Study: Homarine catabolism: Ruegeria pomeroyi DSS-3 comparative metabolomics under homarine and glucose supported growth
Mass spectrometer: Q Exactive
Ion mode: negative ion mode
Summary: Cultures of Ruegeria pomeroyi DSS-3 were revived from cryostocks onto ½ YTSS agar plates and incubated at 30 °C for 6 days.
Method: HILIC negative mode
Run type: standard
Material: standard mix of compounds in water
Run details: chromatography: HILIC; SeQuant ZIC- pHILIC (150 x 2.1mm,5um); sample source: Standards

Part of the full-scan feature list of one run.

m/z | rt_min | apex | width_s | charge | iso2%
84.9894 | 13.16 | 3.1e4 | 17 | - | -
96.9762 | 13.18 | 4.3e5 | 51 | - | -
423.0300 | 13.18 | 1.6e5 | 28 | - | -
208.9342 | 13.18 | 4.1e4 | 19 | - | -
152.0344 | 13.18 | 3.6e4 | 7 | - | -
136.9357 | 13.20 | 4.5e4 | 9 | - | -
100.0029 | 13.20 | 3.1e4 | 12 | - | -
74.9926 | 13.23 | 2.0e5 | 57 | - | -
311.0974 | 13.23 | 9.2e4 | 14 | - | -
271.1050 | 13.23 | 5.4e4 | 14 | - | -
94.0034 | 13.23 | 5.1e4 | 33 | - | -
156.9541 | 13.23 | 4.0e4 | 21 | - | -
98.0347 | 13.23 | 3.8e4 | 10 | - | -
61.0042 | 13.25 | 5.6e4 | 12 | - | -
333.0793 | 13.25 | 5.1e4 | 12 | - | -
61.0166 | 13.27 | 3.4e5 | 5 | - | -
61.0266 | 13.27 | 5.0e4 | 18 | - | -
122.0348 | 13.28 | 1.9e5 | 17 | - | -
140.9646 | 13.28 | 8.1e4 | 44 | - | -
210.0782 | 13.28 | 5.2e4 | 16 | - | -
150.0298 | 13.28 | 4.2e4 | 6 | - | -
225.0888 | 13.28 | 3.2e4 | 12 | - | -
76.9868 | 13.30 | 4.4e4 | 10 | - | -
120.0192 | 13.30 | 4.1e4 | 6 | - | -
123.9003 | 13.30 | 3.9e4 | 11 | - | -
112.0392 | 13.32 | 3.0e4 | 6 | - | -
80.9156 | 13.33 | 3.2e4 | 22 | - | -
67.0289 | 13.35 | 7.6e4 | 12 | - | -
72.9919 | 13.35 | 4.5e4 | 39 | - | -
283.6374 | 13.35 | 4.5e4 | 93 | - | -
116.9584 | 13.35 | 4.3e4 | 22 | - | -
76.9901 | 13.35 | 4.3e4 | 21 | - | -
84.0191 | 13.35 | 4.2e4 | 12 | - | -
160.0620 | 13.35 | 3.7e4 | 14 | - | -
65.0132 | 13.37 | 3.2e5 | 25 | - | -
140.0455 | 13.37 | 7.8e4 | 14 | - | -
113.0345 | 13.37 | 6.1e4 | 33 | - | -
135.0554 | 13.37 | 5.7e4 | 20 | - | -
222.9147 | 13.37 | 5.1e4 | 42 | - | -
127.0502 | 13.37 | 4.7e4 | 30 | - | -
